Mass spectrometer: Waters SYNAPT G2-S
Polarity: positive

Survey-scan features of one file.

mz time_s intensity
411.198 338 1.8e3
399.270 342 1.8e3
219.138 342 1.1e3
301.070 343 4.7e3
244.154 344 8.8e3
266.136 344 4.0e3
279.157 345 3.7e3
221.154 345 1.5e3
151.112 345 9.1e2
295.152 346 2.6e3
109.101 346 1.3e3
236.167 346 9.8e2
1045.851 351 8.7e3
1108.133 351 7.7e3
1046.626 351 6.4e3
1105.429 351 5.6e3
1045.904 353 6.8e3
1177.582 353 6.5e3
1176.328 353 6.4e3
1176.515 353 6.1e3
1177.207 353 6.0e3
1038.515 353 5.9e3
1046.516 353 5.9e3
1099.370 353 5.8e3
891.584 353 5.6e3
1173.831 353 5.5e3
1044.128 353 5.2e3
1176.390 353 5.2e3
1038.455 354 8.5e3
1107.485 354 6.5e3
891.060 354 6.1e3
1109.016 354 6.0e3
1175.576 354 5.7e3
1108.430 354 5.6e3
1107.958 354 5.2e3
1178.392 354 5.1e3
936.914 354 5.0e3
1172.640 354 4.8e3
1176.205 354 4.8e3
1176.766 354 4.7e3
1045.738 354 4.6e3
1107.134 355 6.9e3
1046.736 355 6.1e3
1171.702 355 5.4e3
1046.349 355 4.5e3
986.277 357 8.2e3
1175.516 357 7.6e3
1041.015 357 6.8e3
1109.193 357 6.2e3
1171.576 357 6.0e3
1177.331 357 5.8e3
1108.840 357 5.7e3
1177.458 357 5.1e3
1110.783 357 4.4e3
1166.015 369 5.5e3
1170.571 371 7.7e3
1040.402 371 5.7e3
1170.013 374 2.5e3
1169.075 374 1.8e3
984.691 375 8.7e3
984.803 375 6.7e3
1099.493 375 3.4e3
1169.202 376 8.8e3
1181.896 376 8.4e3
202.123 376 6.0e3
1169.514 376 5.2e3
984.906 376 2.1e3
936.512 376 1.8e3
1112.249 377 4.0e3
1097.773 378 2.5e3
269.080 378 1.1e3
985.318 378 1.0e3
1036.886 379 8.7e3
1040.007 379 6.4e3
1040.678 379 5.8e3
1039.955 379 5.8e3
1169.259 379 2.6e3
1100.834 381 9.7e2
1100.354 382 7.8e3
936.459 382 1.2e3
1050.571 383 5.4e3
1039.111 383 4.3e3
462.267 383 3.4e3
480.277 383 1.4e3
1181.897 384 8.8e3
1100.903 384 8.6e3
237.148 384 8.5e3
1181.580 384 7.7e3
1097.782 384 5.8e3
1169.640 384 5.8e3
1170.393 384 5.6e3
982.432 385 7.7e3
982.171 385 6.5e3
1166.506 385 1.8e3
1039.233 385 1.3e3
1039.553 386 7.8e3
1097.709 386 7.0e3
1097.832 386 6.5e3
1097.658 386 6.2e3
1036.904 386 6.0e3
1036.678 386 5.7e3
1101.192 386 5.5e3
1097.474 386 4.6e3
985.693 386 2.0e3
982.222 386 1.9e3
985.383 387 1.9e3
984.744 387 1.5e3
1101.841 389 6.2e3
1098.013 389 5.6e3
985.645 389 2.5e3
985.594 389 2.4e3
984.954 389 1.9e3
1039.302 389 1.5e3
1036.746 389 1.5e3
1037.174 389 1.1e3
1168.605 389 1.1e3
1040.402 390 3.8e3
984.856 390 1.4e3
1169.762 390 1.4e3
1039.790 390 9.0e2
1112.142 391 7.7e3
1100.320 391 6.2e3
1050.795 391 5.6e3
1050.513 391 2.3e3
1036.508 391 1.5e3
1169.321 392 6.6e3
1170.445 392 5.2e3
1166.022 392 4.5e3
1040.678 392 1.4e3
1039.955 392 1.3e3
1100.951 393 7.2e3
1101.424 393 5.2e3
985.583 393 2.5e3
1170.020 393 2.2e3
1036.568 393 1.3e3
1050.737 393 1.2e3
1100.480 394 2.5e3
1036.953 394 2.1e3
1166.638 394 1.6e3
1040.787 394 9.6e2
1039.335 394 9.4e2
1166.326 395 8.4e3
985.328 395 1.2e3
279.093 395 8.5e2
287.091 396 1.7e3
1170.273 398 2.3e3
1101.611 398 1.8e3
1036.621 398 1.7e3
1170.694 398 7.5e2
1050.570 399 1.9e3
985.480 399 1.0e3
982.385 399 9.9e2
1098.070 399 7.3e2
1101.591 400 7.6e3
1100.725 400 6.0e3
1097.535 400 5.7e3
1097.780 400 5.6e3
1101.123 400 4.7e3
1170.261 400 2.4e3
985.435 400 9.8e2
1040.011 401 1.3e3
1037.011 401 1.2e3
1040.234 402 1.9e3
1036.850 402 1.5e3
1181.588 402 1.2e3
985.749 403 7.9e3
219.136 403 4.9e3
1040.294 403 2.3e3
1169.081 403 1.5e3
1169.696 403 6.6e2
1170.456 405 1.7e3
250.178 405 1.7e3
1101.718 405 1.7e3
1166.567 405 1.1e3
1112.432 405 1.0e3
1181.894 405 9.2e2
332.152 407 2.4e3
1101.541 407 2.4e3
1169.014 407 1.5e3
1170.460 407 9.6e2
237.148 408 9.8e2
1050.466 410 7.4e3
1112.371 410 7.0e3
1181.580 410 7.0e2
1170.005 412 1.3e3
1181.954 412 1.1e3
1181.703 412 7.7e2
1170.572 413 1.3e3
1166.518 413 7.3e2
1040.232 414 1.3e3
1097.425 414 8.5e2
1097.651 414 7.8e2
1100.838 414 7.8e2
1101.355 415 1.1e3
1040.461 415 1.1e3
1166.578 415 8.4e2
936.263 415 6.0e2
1169.273 416 1.3e3
1112.314 416 7.7e2
985.641 416 7.2e2
